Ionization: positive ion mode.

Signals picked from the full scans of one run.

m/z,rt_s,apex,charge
623.630,1011,5.3e1,-
534.506,1011,4.4e1,-
563.527,1011,4.4e1,-
572.513,1011,3.6e1,-
537.167,1011,3.0e1,-
339.356,1011,1.8e1,-
170.102,1011,1.5e1,-
567.568,1011,4.6e1,-
628.579,1011,4.4e1,-
597.612,1011,2.8e1,-
429.336,1011,2.7e1,-
550.531,1012,5.8e1,-
602.562,1012,5.2e1,-
718.687,1012,4.3e1,-
538.170,1012,2.5e1,-
273.173,1012,2.2e1,-
533.381,1012,2.1e1,-
527.541,1012,1.8e1,-
514.532,1012,1.6e1,-
562.528,1012,6.0e1,-
619.587,1012,5.3e1,-
615.563,1012,4.7e1,-
663.478,1012,3.9e1,-
102.088,1012,2.9e1,-
581.588,1013,5.1e1,-
645.620,1013,5.0e1,-
688.664,1013,4.9e1,-
589.555,1013,4.4e1,-
522.506,1013,4.4e1,-
587.526,1013,3.8e1,-
671.632,1013,2.9e1,-
721.698,1013,2.3e1,-
642.602,1013,3.9e1,-
598.631,1013,2.7e1,-
559.500,1014,4.3e1,-
600.535,1014,4.2e1,-
521.492,1014,3.6e1,-
508.479,1014,3.0e1,-
685.629,1014,2.8e1,-
380.336,1014,1.6e1,-
633.608,1014,5.3e1,-
524.521,1014,5.3e1,-
704.687,1014,4.6e1,-
614.555,1014,4.4e1,-
613.576,1014,3.9e1,-
561.510,1014,3.7e1,-
679.694,1014,2.8e1,-
659.626,1015,5.6e1,-
644.615,1015,5.0e1,-
637.645,1015,5.0e1,-
716.704,1015,3.2e1,-
764.696,1015,1.2e1,-
690.671,1015,5.0e1,-
551.542,1015,4.2e1,-
710.682,1015,3.0e1,-
666.596,1015,2.8e1,-
597.638,1015,2.4e1,-
415.298,1015,2.3e1,-
663.663,1016,4.2e1,-
685.654,1016,2.9e1,-
503.437,1016,2.0e1,-
450.406,1016,1.5e1,-
384.350,1016,1.5e1,-
577.548,1016,5.3e1,-
631.593,1016,4.9e1,-
694.691,1016,4.5e1,-
392.300,1016,2.7e1,-
727.669,1016,1.8e1,-
513.403,1016,1.5e1,-
530.441,1016,1.4e1,-
265.967,1016,1.3e1,-
574.527,1017,5.1e1,-
661.637,1017,4.8e1,-
600.551,1017,4.5e1,-
683.644,1017,2.7e1,-
513.540,1017,1.3e1,-
586.528,1017,3.2e1,-
583.606,1017,2.9e1,-
506.464,1017,2.7e1,-
539.539,1018,4.1e1,-
651.660,1018,4.0e1,-
684.642,1018,3.8e1,-
537.524,1018,3.7e1,-
598.532,1018,3.6e1,-
573.508,1018,3.6e1,-
547.507,1018,3.5e1,-
544.498,1018,1.7e1,-
357.268,1018,4.1e1,-
393.313,1018,3.2e1,-
732.731,1018,3.2e1,-
613.538,1018,3.1e1,-
603.557,1019,5.0e1,-
595.591,1019,4.8e1,-
523.513,1019,3.1e1,-
557.479,1019,2.7e1,-
503.361,1019,1.1e1,-
656.620,1019,4.3e1,-
570.608,1019,3.2e1,-
543.476,1019,1.9e1,-
596.610,1020,5.9e1,-
525.533,1020,2.2e1,-
520.489,1020,3.0e1,-
175.148,1020,2.4e1,-
211.176,1020,2.3e1,-
713.682,1020,1.7e1,-
284.189,1021,4.9e1,-
627.566,1021,3.4e1,-
697.666,1021,5.5e1,1
443.340,1021,3.9e1,-
570.486,1021,3.8e1,-
665.687,1021,3.3e1,-
517.436,1021,2.6e1,-
747.579,1021,2.0e1,-
336.314,1021,1.9e1,-
683.625,1022,4.2e1,-
612.644,1022,3.9e1,-
719.555,1022,2.0e1,-
583.603,1022,4.1e1,-
693.696,1022,4.1e1,-
559.495,1022,3.6e1,-
690.685,1023,5.8e1,-
647.631,1023,5.5e1,-
601.541,1023,4.9e1,-
603.569,1023,4.7e1,-
508.483,1023,3.4e1,-
385.295,1023,3.0e1,-
507.473,1023,2.4e1,-
575.410,1023,2.0e1,-
579.568,1023,5.8e1,-
574.537,1023,5.7e1,-
522.505,1023,4.9e1,-
556.473,1023,3.0e1,-
408.364,1023,2.2e1,-
490.437,1023,1.6e1,-
382.318,1023,1.3e1,-
673.631,1024,5.8e1,-
575.535,1024,5.2e1,-
526.541,1024,5.0e1,1
508.488,1024,3.9e1,-
569.583,1024,3.8e1,-
726.707,1024,2.3e1,-
512.420,1024,1.6e1,-
524.525,1024,5.9e1,-
540.559,1024,5.7e1,-
572.513,1024,4.7e1,-
670.622,1024,4.5e1,-
355.287,1024,2.2e1,-
565.560,1025,5.8e1,-
659.622,1025,5.7e1,-
539.534,1025,4.8e1,-
695.682,1025,4.6e1,-
506.473,1025,3.5e1,-
533.488,1025,3.2e1,-
541.548,1025,3.0e1,-
468.462,1025,2.2e1,-
784.749,1025,1.6e1,-
158.963,1025,1.4e1,-
499.418,1025,1.4e1,-
567.566,1025,5.9e1,-
601.551,1025,5.7e1,-
385.301,1025,4.7e1,-
357.269,1025,4.4e1,-
669.623,1025,4.1e1,-
685.630,1025,3.3e1,-
679.697,1025,3.2e1,-
715.665,1025,3.1e1,-
598.524,1025,2.9e1,-
481.456,1025,2.5e1,-
555.571,1025,2.5e1,-
124.089,1025,1.2e1,-
706.714,1026,6.1e1,-
603.566,1026,5.9e1,-
551.533,1026,5.8e1,-
558.513,1026,4.2e1,-
545.485,1026,3.2e1,-
498.508,1026,2.7e1,-
102.088,1026,2.2e1,-
477.423,1026,2.0e1,-
543.458,1026,2.7e1,-
500.532,1026,2.3e1,-
480.446,1026,2.2e1,-
331.212,1026,1.7e1,-
780.715,1026,1.4e1,-
510.508,1027,5.0e1,-
627.550,1027,4.1e1,-
758.713,1027,3.6e1,-
419.324,1027,3.5e1,-
371.287,1027,2.8e1,-
425.382,1027,2.1e1,-
642.592,1027,5.0e1,-
629.567,1027,4.6e1,-
712.667,1027,3.7e1,-
273.172,1027,3.1e1,-
653.567,1027,3.0e1,-
545.498,1027,2.7e1,-
479.427,1027,1.9e1,-
675.661,1028,5.8e1,-
714.682,1028,4.8e1,-
549.521,1028,4.7e1,-
561.520,1028,4.5e1,-
720.722,1028,4.3e1,-
445.323,1028,4.1e1,-
685.643,1028,3.9e1,-
509.486,1028,2.9e1,-
507.471,1028,2.5e1,-
407.339,1028,2.4e1,-
759.706,1028,2.1e1,-
686.645,1028,4.9e1,-
599.532,1028,4.4e1,-
521.483,1028,3.7e1,-
597.612,1028,3.5e1,-
724.708,1028,3.3e1,-
577.555,1029,5.9e1,-
553.546,1029,5.1e1,-
572.516,1029,4.9e1,-
537.524,1029,4.7e1,-
401.295,1029,4.5e1,-
520.486,1029,4.1e1,-
102.094,1029,2.9e1,-
485.375,1029,2.0e1,-
689.676,1029,5.6e1,-
440.374,1029,2.8e1,-
490.425,1029,1.7e1,-
569.483,1029,1.7e1,-
677.669,1030,4.9e1,-
701.647,1030,4.4e1,-
549.509,1030,4.4e1,-
612.638,1030,3.5e1,-
496.484,1030,3.5e1,-
497.480,1030,2.5e1,-
655.599,1030,4.8e1,-
691.686,1030,3.8e1,-
419.324,1031,5.7e1,-
701.417,1031,5.2e1,-
399.313,1031,5.1e1,-
553.554,1031,4.9e1,-
441.308,1031,4.5e1,-
727.682,1031,2.1e1,-
679.720,1031,2.1e1,-
420.333,1031,2.0e1,-
701.428,1031,5.2e1,-
539.537,1031,4.3e1,-
535.506,1031,4.2e1,-
844.661,1031,3.5e1,-
845.664,1031,3.3e1,-
602.557,1032,6.1e1,-
587.529,1032,5.5e1,-
687.671,1032,5.1e1,-
730.700,1032,4.1e1,-
546.513,1032,3.9e1,-
723.687,1032,3.1e1,-
713.682,1032,2.7e1,-
772.789,1032,2.0e1,-
720.695,1032,5.5e1,-
512.518,1032,4.1e1,-
421.346,1032,2.4e1,-
524.515,1033,6.1e1,-
661.651,1033,6.0e1,-
698.671,1033,4.2e1,-
391.289,1033,3.6e1,-
740.683,1033,3.0e1,-
424.368,1033,2.3e1,-
501.398,1033,2.1e1,-
574.529,1034,5.8e1,-
718.705,1034,5.7e1,-
601.550,1034,5.2e1,-
673.639,1034,4.9e1,-
585.514,1034,3.6e1,-
452.401,1034,3.0e1,-
406.337,1034,3.0e1,-
653.565,1034,2.3e1,-
746.556,1034,1.6e1,-
546.502,1034,5.5e1,-
561.520,1034,4.5e1,-
512.524,1034,3.9e1,-
511.502,1034,3.6e1,-
492.446,1034,2.5e1,-
265.963,1034,2.4e1,-
444.356,1034,2.0e1,-
643.587,1035,6.0e1,-
716.699,1035,5.0e1,-
547.505,1035,3.9e1,-
517.449,1035,3.8e1,-
102.093,1035,3.5e1,-
527.553,1035,3.0e1,-
782.722,1035,1.9e1,-
111.019,1035,1.4e1,-
605.436,1035,1.3e1,-
615.558,1035,5.4e1,-
665.662,1035,5.4e1,-
508.485,1035,4.6e1,-
537.519,1035,4.5e1,-
714.690,1035,4.3e1,-
525.516,1035,4.1e1,-
532.490,1035,3.5e1,-
445.326,1035,3.4e1,-
518.469,1035,3.1e1,-
466.418,1035,2.3e1,-
555.447,1035,1.7e1,-
534.502,1036,5.2e1,-
339.352,1036,2.9e1,-
752.723,1036,2.4e1,-
469.444,1036,1.4e1,-
712.241,1036,1.4e1,-
548.511,1036,5.9e1,-
575.530,1036,5.4e1,-
698.646,1036,4.8e1,-
736.730,1036,4.3e1,-
639.663,1036,3.9e1,-
556.576,1036,3.8e1,-
527.441,1036,2.8e1,-
415.301,1036,2.4e1,-
698.233,1036,1.7e1,-
443.336,1037,5.4e1,-
545.488,1037,4.1e1,-
570.604,1037,3.8e1,-
129.991,1037,3.1e1,-
750.754,1037,3.0e1,-
265.967,1037,2.8e1,-
528.562,1037,2.7e1,-
438.394,1037,2.0e1,-
560.509,1037,5.3e1,-
732.724,1037,4.2e1,-
573.497,1037,4.2e1,-
629.582,1037,4.2e1,-
519.460,1037,2.8e1,-
509.470,1037,2.5e1,-
495.459,1037,2.1e1,-
593.431,1037,1.4e1,-
572.502,1038,5.0e1,-
510.494,1038,4.7e1,-
587.536,1038,4.5e1,-
512.516,1038,4.2e1,-
601.543,1038,5.3e1,-
677.678,1038,4.8e1,-
487.368,1038,4.5e1,-
784.725,1038,2.3e1,-
479.445,1038,1.7e1,-
567.576,1039,5.2e1,-
357.267,1039,4.9e1,-
493.450,1039,2.5e1,-
754.712,1039,2.4e1,-
654.623,1039,5.7e1,-
355.283,1039,2.6e1,-
304.983,1039,2.0e1,-
359.248,1039,1.4e1,-
560.520,1040,5.7e1,-
687.644,1040,5.0e1,-
421.335,1040,3.2e1,-
341.268,1040,1.9e1,-
642.587,1040,6.1e1,-
518.460,1040,3.4e1,-
612.643,1040,3.4e1,-
429.323,1040,3.1e1,-
757.703,1040,2.8e1,-
477.408,1040,2.2e1,-
746.568,1040,2.1e1,-
547.501,1041,4.6e1,-
532.491,1041,3.3e1,-
694.493,1041,3.2e1,-
600.543,1041,6.1e1,-
553.548,1041,4.9e1,-
583.595,1041,3.7e1,-
570.478,1041,3.6e1,-
521.492,1041,3.0e1,-
261.139,1041,1.9e1,-
453.429,1041,1.4e1,-
563.527,1042,5.8e1,-
655.619,1042,4.7e1,-
599.508,1042,4.4e1,-
546.506,1042,4.4e1,-
685.644,1042,3.9e1,-
774.748,1042,2.9e1,-
738.700,1042,2.8e1,-
527.428,1042,2.2e1,-
499.517,1042,1.4e1,-
728.684,1042,4.4e1,-
708.716,1042,4.4e1,-
473.355,1042,2.4e1,-
771.736,1042,2.0e1,-
642.602,1043,5.3e1,-
522.504,1043,5.0e1,-
597.622,1043,4.9e1,-
657.602,1043,4.8e1,-
724.697,1043,4.0e1,-
443.340,1043,3.7e1,-
703.666,1043,3.3e1,-
438.392,1043,2.6e1,-
786.726,1043,2.5e1,-
380.339,1043,2.2e1,-
424.372,1043,2.0e1,-
520.488,1043,4.2e1,-
523.504,1043,4.0e1,-
533.481,1043,3.7e1,-
385.299,1043,3.5e1,-
440.374,1043,2.4e1,-
484.393,1043,1.7e1,-
796.749,1043,1.4e1,-
601.552,1044,5.5e1,-
399.308,1044,4.6e1,-
